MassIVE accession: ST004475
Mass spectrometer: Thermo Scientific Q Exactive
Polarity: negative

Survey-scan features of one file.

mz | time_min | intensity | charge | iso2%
231.124 | 4.43 | 2.9e4 | - | -
259.119 | 4.44 | 2.9e5 | - | -
116.112 | 4.44 | 2.8e5 | - | -
135.971 | 4.44 | 2.3e5 | - | -
121.972 | 4.44 | 1.9e5 | - | -
99.045 | 4.44 | 1.5e5 | - | -
136.017 | 4.44 | 7.0e4 | - | -
271.119 | 4.44 | 5.0e4 | - | -
230.103 | 4.44 | 4.0e4 | - | -
127.015 | 4.44 | 3.9e4 | - | -
199.009 | 4.44 | 3.9e4 | - | -
170.082 | 4.44 | 3.5e4 | - | -
359.208 | 4.44 | 3.5e4 | - | -
165.067 | 4.44 | 3.4e4 | - | -
289.166 | 4.44 | 3.2e4 | - | -
200.093 | 4.44 | 3.2e4 | - | -
127.040 | 4.45 | 1.7e5 | - | -
331.176 | 4.45 | 7.3e4 | - | -
103.025 | 4.45 | 6.6e4 | - | -
177.092 | 4.45 | 5.6e4 | - | -
125.014 | 4.45 | 4.2e4 | - | -
120.976 | 4.45 | 3.9e4 | - | -
117.078 | 4.45 | 3.8e4 | - | -
156.060 | 4.45 | 3.6e4 | - | -
110.976 | 4.45 | 3.5e4 | - | -
151.076 | 4.45 | 3.5e4 | - | -
351.166 | 4.45 | 3.3e4 | - | -
203.056 | 4.45 | 3.1e4 | - | -
269.139 | 4.45 | 3.0e4 | - | -
140.963 | 4.46 | 3.0e5 | - | -
110.025 | 4.46 | 5.3e4 | - | -
161.884 | 4.46 | 3.9e4 | - | -
123.045 | 4.46 | 3.8e4 | - | -
95.025 | 4.47 | 8.7e4 | - | -
246.003 | 4.47 | 3.9e4 | - | -
116.032 | 4.48 | 1.6e5 | - | -
101.981 | 4.48 | 3.0e4 | - | -
148.906 | 4.50 | 1.7e5 | - | -
182.922 | 4.50 | 1.5e5 | - | -
269.964 | 4.50 | 3.0e4 | - | -
105.961 | 4.51 | 5.5e4 | - | -
311.975 | 4.52 | 4.6e4 | - | -
204.970 | 4.54 | 3.5e4 | - | -
140.964 | 4.55 | 3.0e5 | - | -
83.050 | 4.56 | 3.1e4 | - | -
203.930 | 4.57 | 3.8e4 | - | -
74.024 | 4.59 | 5.6e4 | - | -
310.997 | 4.62 | 3.8e4 | - | -
353.007 | 4.63 | 3.5e4 | - | -
182.921 | 4.66 | 1.8e5 | - | -
288.014 | 4.67 | 7.4e4 | - | -
168.013 | 4.67 | 3.4e4 | - | -
302.155 | 4.67 | 3.2e4 | - | -
370.017 | 4.67 | 3.0e4 | - | -
227.015 | 4.67 | 3.0e4 | - | -
83.001 | 4.68 | 3.9e4 | - | -
120.987 | 4.68 | 3.1e4 | - | -
141.071 | 4.70 | 3.1e5 | - | -
222.135 | 4.72 | 1.4e5 | - | -
160.935 | 4.73 | 2.2e5 | - | -
84.009 | 4.74 | 2.9e4 | - | -
114.936 | 4.76 | 1.6e5 | - | -
181.917 | 4.76 | 3.0e4 | - | -
140.963 | 4.77 | 3.0e5 | - | -
141.072 | 4.77 | 1.3e5 | - | -
310.091 | 4.77 | 1.1e5 | - | -
247.946 | 4.77 | 2.9e4 | - | -
184.995 | 4.78 | 3.2e4 | - | -
161.936 | 4.78 | 3.1e4 | - | -
83.050 | 4.78 | 3.0e4 | - | -
114.936 | 4.79 | 1.6e5 | - | -
159.939 | 4.79 | 8.1e4 | - | -
118.970 | 4.79 | 3.2e4 | - | -
141.070 | 4.82 | 3.0e5 | - | -
184.919 | 4.82 | 9.5e4 | - | -
204.970 | 4.82 | 4.2e4 | - | -
123.964 | 4.82 | 4.2e4 | - | -
146.046 | 4.83 | 6.7e4 | - | -
114.936 | 4.86 | 1.5e5 | - | -
182.921 | 4.87 | 2.0e5 | - | -
179.919 | 4.90 | 5.2e4 | - | -
103.025 | 4.90 | 4.3e4 | - | -
204.970 | 4.90 | 4.0e4 | - | -
141.071 | 4.91 | 2.9e5 | - | -
114.936 | 4.94 | 1.6e5 | - | -
204.970 | 4.94 | 4.7e4 | - | -
185.158 | 4.94 | 3.9e4 | - | -
148.906 | 4.95 | 1.1e5 | - | -
246.056 | 4.95 | 5.6e4 | - | -
91.031 | 4.95 | 3.6e4 | - | -
274.068 | 4.96 | 4.8e4 | - | -
158.910 | 4.97 | 3.2e4 | - | -
83.050 | 4.98 | 3.1e4 | - | -
261.067 | 5.02 | 5.8e4 | - | -
248.196 | 5.02 | 5.6e4 | - | -
212.068 | 5.02 | 4.6e4 | - | -
294.179 | 5.02 | 3.0e4 | - | -
185.156 | 5.03 | 8.9e4 | - | -
166.994 | 5.03 | 5.8e4 | - | -
156.027 | 5.03 | 5.4e4 | - | -
158.072 | 5.03 | 2.9e4 | - | -
247.948 | 5.06 | 3.8e4 | - | -
182.921 | 5.09 | 1.8e5 | - | -
114.936 | 5.09 | 1.8e5 | - | -
293.176 | 5.09 | 1.5e5 | - | -
213.015 | 5.09 | 6.7e4 | - | -
225.027 | 5.09 | 4.2e4 | - | -
461.149 | 5.09 | 3.4e4 | - | -
205.051 | 5.09 | 3.2e4 | - | -
171.958 | 5.10 | 2.5e5 | - | -
148.906 | 5.10 | 1.4e5 | - | -
299.069 | 5.10 | 3.2e4 | - | -
178.815 | 5.10 | 3.0e4 | - | -
173.956 | 5.11 | 9.9e4 | - | -
213.150 | 5.11 | 7.9e4 | - | -
186.077 | 5.11 | 3.5e4 | - | -
217.108 | 5.12 | 6.9e4 | - | -
381.150 | 5.12 | 6.5e4 | - | -
247.068 | 5.13 | 2.7e5 | - | -
244.094 | 5.13 | 1.1e5 | - | -
100.031 | 5.13 | 8.7e4 | - | -
184.995 | 5.13 | 7.9e4 | - | -
187.072 | 5.13 | 7.7e4 | - | -
331.097 | 5.13 | 4.4e4 | - | -
91.031 | 5.13 | 4.3e4 | - | -
349.082 | 5.13 | 3.8e4 | - | -
227.129 | 5.13 | 3.1e4 | - | -
193.062 | 5.13 | 3.0e4 | - | -
365.181 | 5.13 | 2.9e4 | - | -
133.992 | 5.13 | 2.8e4 | - | -
371.160 | 5.14 | 3.1e5 | - | -
211.073 | 5.14 | 2.4e5 | - | -
154.062 | 5.14 | 2.1e5 | - | -
378.142 | 5.14 | 2.0e5 | - | -
289.050 | 5.14 | 1.5e5 | - | -
327.100 | 5.14 | 1.5e5 | - | -
565.229 | 5.14 | 1.2e5 | - | -
187.080 | 5.14 | 1.0e5 | - | -
377.146 | 5.14 | 6.4e4 | - | -
210.076 | 5.14 | 6.3e4 | - | -
377.130 | 5.14 | 5.8e4 | - | -
249.069 | 5.14 | 3.4e4 | - | -
155.035 | 5.14 | 2.9e4 | - | -
253.086 | 5.15 | 6.7e4 | - | -
108.030 | 5.15 | 5.0e4 | - | -
214.833 | 5.15 | 4.0e4 | - | -
351.166 | 5.15 | 3.8e4 | - | -
564.233 | 5.15 | 3.6e4 | - | -
73.020 | 5.15 | 3.3e4 | - | -
104.035 | 5.15 | 2.8e4 | - | -
158.939 | 5.16 | 2.8e5 | - | -
242.176 | 5.16 | 2.0e5 | 1 | -
89.043 | 5.16 | 1.8e5 | - | -
138.860 | 5.16 | 1.5e5 | - | -
182.921 | 5.16 | 1.4e5 | - | -
195.077 | 5.16 | 6.6e4 | - | -
373.125 | 5.16 | 4.7e4 | - | -
231.082 | 5.16 | 3.0e4 | - | -
184.073 | 5.17 | 3.4e5 | - | -
136.052 | 5.17 | 3.3e5 | - | -
136.862 | 5.17 | 1.8e5 | - | -
221.800 | 5.17 | 6.7e4 | - | -
243.082 | 5.17 | 4.7e4 | - | -
416.142 | 5.17 | 4.1e4 | - | -
86.025 | 5.17 | 3.9e4 | - | -
220.049 | 5.18 | 1.6e5 | - | -
235.974 | 5.18 | 6.6e4 | - | -
349.187 | 5.18 | 4.5e4 | - | -
212.835 | 5.18 | 4.4e4 | - | -
307.140 | 5.18 | 4.3e4 | - | -
285.001 | 5.18 | 4.2e4 | - | -
148.052 | 5.18 | 3.3e4 | - | -
183.069 | 5.18 | 3.2e4 | - | -
114.936 | 5.19 | 2.9e5 | - | -
215.092 | 5.19 | 2.1e5 | - | -
143.023 | 5.19 | 1.4e5 | - | -
118.970 | 5.19 | 1.2e5 | - | -
88.004 | 5.19 | 1.1e5 | - | -
130.051 | 5.19 | 6.5e4 | - | -
247.946 | 5.19 | 5.8e4 | - | -
222.046 | 5.19 | 5.7e4 | - | -
267.999 | 5.19 | 5.4e4 | - | -
475.133 | 5.19 | 5.3e4 | - | -
87.027 | 5.19 | 4.9e4 | - | -
247.102 | 5.19 | 4.5e4 | - | -
485.634 | 5.19 | 4.1e4 | - | -
122.045 | 5.19 | 3.2e4 | - | -
215.033 | 5.19 | 3.1e4 | - | -
132.013 | 5.19 | 3.0e4 | - | -
90.019 | 5.20 | 3.0e5 | - | -
131.045 | 5.20 | 8.3e4 | - | -
75.000 | 5.20 | 8.1e4 | - | -
134.895 | 5.20 | 4.9e4 | - | -
192.958 | 5.20 | 4.5e4 | - | -
195.811 | 5.20 | 4.0e4 | - | -
91.031 | 5.20 | 3.9e4 | - | -
134.815 | 5.20 | 3.8e4 | - | -
120.987 | 5.20 | 3.8e4 | - | -
158.910 | 5.20 | 3.7e4 | - | -
83.050 | 5.20 | 3.6e4 | - | -
235.119 | 5.20 | 3.1e4 | - | -
250.076 | 5.21 | 1.2e5 | - | -
245.103 | 5.21 | 8.9e4 | - | -
183.060 | 5.21 | 8.4e4 | - | -
267.079 | 5.21 | 8.3e4 | - | -
185.157 | 5.21 | 8.1e4 | - | -
179.056 | 5.21 | 7.7e4 | - | -
166.062 | 5.21 | 5.3e4 | - | -
242.052 | 5.21 | 4.6e4 | - | -
197.808 | 5.21 | 4.2e4 | - | -
225.796 | 5.21 | 4.2e4 | - | -
134.036 | 5.21 | 3.9e4 | - | -
352.046 | 5.21 | 3.8e4 | - | -
199.805 | 5.21 | 2.9e4 | - | -
133.051 | 5.22 | 6.6e4 | - | -
288.054 | 5.22 | 4.6e4 | - | -
132.917 | 5.22 | 3.8e4 | - | -
92.063 | 5.22 | 3.3e4 | - | -
315.181 | 5.22 | 2.9e4 | - | -
160.061 | 5.22 | 2.8e4 | - | -
131.035 | 5.23 | 2.0e5 | - | -
145.087 | 5.24 | 5.8e4 | - | -
153.017 | 5.24 | 3.0e4 | - | -
199.098 | 5.25 | 1.6e5 | - | -
124.906 | 5.25 | 1.0e5 | - | -
83.001 | 5.25 | 7.4e4 | - | -
123.858 | 5.25 | 6.4e4 | - | -
409.103 | 5.25 | 4.5e4 | - | -
133.014 | 5.25 | 4.4e4 | - | -
137.905 | 5.25 | 4.3e4 | - | -
132.819 | 5.25 | 3.8e4 | - | -
76.012 | 5.25 | 3.5e4 | - | -
118.030 | 5.25 | 3.4e4 | - | -
203.056 | 5.25 | 3.3e4 | - | -
144.030 | 5.25 | 3.1e4 | - | -
171.103 | 5.26 | 2.5e5 | 1 | -
182.921 | 5.26 | 1.6e5 | - | -
188.056 | 5.26 | 1.2e5 | - | -
158.082 | 5.26 | 5.3e4 | - | -
77.015 | 5.26 | 4.7e4 | - | -
84.009 | 5.26 | 3.1e4 | - | -
116.935 | 5.27 | 1.3e5 | - | -
83.049 | 5.28 | 6.8e4 | - | -
125.018 | 5.28 | 4.1e4 | - | -
162.020 | 5.28 | 3.5e4 | - | -
216.099 | 5.28 | 3.3e4 | - | -
91.031 | 5.28 | 2.8e4 | - | -
145.014 | 5.29 | 7.8e4 | - | -
125.946 | 5.29 | 3.9e4 | - | -
203.030 | 5.29 | 3.3e4 | - | -
135.051 | 5.30 | 3.0e4 | - | -
103.004 | 5.31 | 2.9e5 | - | -
140.964 | 5.31 | 2.7e5 | - | -
94.972 | 5.31 | 6.5e4 | - | -
178.815 | 5.31 | 2.9e4 | - | -
125.945 | 5.32 | 4.5e4 | - | -
215.129 | 5.32 | 3.1e4 | - | -
368.977 | 5.32 | 2.9e4 | - | -
157.872 | 5.33 | 2.0e5 | - | -
305.023 | 5.33 | 1.3e5 | - | -
248.973 | 5.33 | 2.9e4 | - | -
233.103 | 5.34 | 1.0e5 | - | -
72.993 | 5.34 | 6.0e4 | - | -
191.092 | 5.35 | 4.9e4 | - | -
314.946 | 5.36 | 7.6e4 | - | -
118.023 | 5.36 | 5.6e4 | - | -
120.038 | 5.36 | 3.1e4 | - | -
231.124 | 5.36 | 3.0e4 | - | -
127.001 | 5.37 | 2.2e5 | - | -
163.061 | 5.37 | 2.9e4 | - | -
157.871 | 5.38 | 1.1e5 | - | -
101.981 | 5.38 | 3.7e4 | - | -
234.976 | 5.40 | 2.3e5 | - | -
328.984 | 5.40 | 8.6e4 | - | -
226.801 | 5.40 | 5.3e4 | - | -
270.942 | 5.40 | 5.1e4 | - | -
163.908 | 5.40 | 3.8e4 | - | -
119.947 | 5.40 | 3.5e4 | - | -
139.020 | 5.40 | 3.4e4 | - | -
410.987 | 5.40 | 3.3e4 | - | -
114.936 | 5.41 | 2.6e5 | - | -
345.016 | 5.41 | 5.0e4 | - | -
381.009 | 5.41 | 4.0e4 | - | -
166.984 | 5.41 | 2.9e4 | - | -
232.975 | 5.42 | 5.7e4 | - | -
387.026 | 5.42 | 4.4e4 | - | -
176.984 | 5.42 | 3.1e4 | - | -
175.061 | 5.43 | 1.0e5 | - | -
80.917 | 5.43 | 3.0e4 | - | -
162.960 | 5.43 | 3.0e4 | - | -
132.982 | 5.43 | 2.9e4 | - | -
116.035 | 5.44 | 1.0e5 | - | -
128.045 | 5.44 | 4.8e4 | - | -
338.999 | 5.44 | 3.8e4 | - | -
76.970 | 5.44 | 2.9e4 | - | -
174.992 | 5.45 | 2.2e5 | - | -
246.981 | 5.45 | 1.8e5 | - | -
224.803 | 5.45 | 1.2e5 | - | -
96.970 | 5.45 | 1.1e5 | - | -
127.997 | 5.45 | 9.9e4 | - | -
204.971 | 5.45 | 9.4e4 | - | -
263.012 | 5.45 | 8.1e4 | - | -
286.974 | 5.45 | 7.2e4 | - | -
143.916 | 5.46 | 2.7e5 | - | -
143.991 | 5.46 | 2.6e5 | - | -
92.975 | 5.46 | 1.8e5 | - | -
172.958 | 5.46 | 1.0e5 | - | -
181.009 | 5.46 | 9.8e4 | - | -
283.029 | 5.46 | 7.6e4 | - | -
256.996 | 5.46 | 4.6e4 | - | -
198.954 | 5.46 | 3.9e4 | - | -
365.032 | 5.46 | 3.8e4 | - | -
144.916 | 5.46 | 3.3e4 | - | -
159.869 | 5.47 | 8.0e4 | - | -
96.960 | 5.47 | 2.9e4 | - | -
218.006 | 5.48 | 1.7e5 | - | -
299.006 | 5.48 | 1.6e5 | - | -
223.798 | 5.48 | 5.4e4 | - | -
123.858 | 5.48 | 5.2e4 | - | -
215.838 | 5.48 | 5.2e4 | - | -
142.996 | 5.48 | 3.9e4 | - | -
83.050 | 5.48 | 3.6e4 | - | -
273.053 | 5.48 | 3.4e4 | - | -
99.926 | 5.49 | 3.0e5 | - | -
182.921 | 5.49 | 1.9e5 | - | -
202.026 | 5.49 | 1.5e5 | - | -
147.030 | 5.49 | 1.2e5 | - | -
236.971 | 5.49 | 8.3e4 | - | -
165.019 | 5.49 | 3.1e4 | - | -
135.030 | 5.50 | 2.0e5 | - | -
262.955 | 5.50 | 7.6e4 | - | -
123.947 | 5.50 | 4.9e4 | - | -
83.050 | 5.50 | 3.7e4 | - | -
144.067 | 5.51 | 9.6e4 | - | -
165.041 | 5.51 | 8.7e4 | - | -
156.912 | 5.52 | 1.4e5 | - | -
130.061 | 5.52 | 1.3e5 | - | -
179.918 | 5.52 | 9.9e4 | - | -
217.108 | 5.52 | 9.2e4 | - | -
158.911 | 5.52 | 6.1e4 | - | -
158.910 | 5.52 | 3.3e4 | - | -
223.028 | 5.52 | 3.2e4 | - | -
103.957 | 5.53 | 3.2e5 | - | -
264.095 | 5.53 | 2.2e5 | - | -
105.955 | 5.53 | 1.7e5 | - | -
150.002 | 5.53 | 1.5e5 | - | -
305.161 | 5.53 | 1.2e5 | - | -
168.067 | 5.53 | 1.1e5 | - | -
215.051 | 5.53 | 1.1e5 | - | -
137.061 | 5.53 | 1.0e5 | - | -
352.213 | 5.53 | 8.6e4 | - | -
224.165 | 5.53 | 8.6e4 | - | -
299.150 | 5.53 | 8.3e4 | - | -
95.050 | 5.53 | 7.6e4 | - | -
153.056 | 5.53 | 5.1e4 | - | -
287.150 | 5.53 | 3.7e4 | - | -
191.108 | 5.53 | 3.2e4 | - | -
165.067 | 5.53 | 3.0e4 | - | -
352.030 | 5.54 | 1.9e5 | - | -
180.957 | 5.54 | 1.8e5 | - | -
363.202 | 5.54 | 1.6e5 | - | -
317.160 | 5.54 | 1.0e5 | - | -
419.229 | 5.54 | 8.7e4 | - | -
375.202 | 5.54 | 8.7e4 | - | -
460.330 | 5.54 | 8.3e4 | - | -
391.198 | 5.54 | 7.6e4 | - | -
361.187 | 5.54 | 7.4e4 | - | -
519.347 | 5.54 | 6.9e4 | - | -
461.275 | 5.54 | 6.3e4 | - | -
244.113 | 5.54 | 4.5e4 | - | -
97.041 | 5.54 | 3.1e4 | - | -
141.035 | 5.54 | 2.8e4 | - | -
159.053 | 5.55 | 3.2e5 | - | -
128.045 | 5.55 | 5.1e4 | - | -
314.980 | 5.56 | 3.4e5 | 1 | -
239.997 | 5.56 | 1.1e5 | - | -
289.027 | 5.56 | 9.4e4 | - | -
409.915 | 5.56 | 7.4e4 | - | -
172.985 | 5.56 | 6.3e4 | - | -
139.976 | 5.56 | 5.9e4 | - | -
137.996 | 5.56 | 4.8e4 | - | -
412.957 | 5.56 | 2.3e5 | 1 | 11
157.930 | 5.56 | 2.1e5 | - | -
299.002 | 5.56 | 1.9e5 | - | -
97.977 | 5.56 | 1.6e5 | - | -
240.992 | 5.56 | 1.6e5 | - | -
187.001 | 5.56 | 7.3e4 | - | -
494.957 | 5.56 | 6.6e4 | - | -
355.919 | 5.56 | 6.5e4 | - | -
171.006 | 5.56 | 6.2e4 | - | -
145.969 | 5.56 | 5.9e4 | - | -
99.047 | 5.56 | 5.6e4 | - | -
735.799 | 5.56 | 5.5e4 | - | -
301.000 | 5.56 | 4.4e4 | - | -
452.902 | 5.57 | 3.2e5 | - | -
353.156 | 5.57 | 2.1e5 | - | -
338.929 | 5.57 | 1.6e5 | - | -
728.878 | 5.57 | 1.3e5 | - | -
650.871 | 5.57 | 1.3e5 | - | -
786.786 | 5.57 | 1.2e5 | - | -
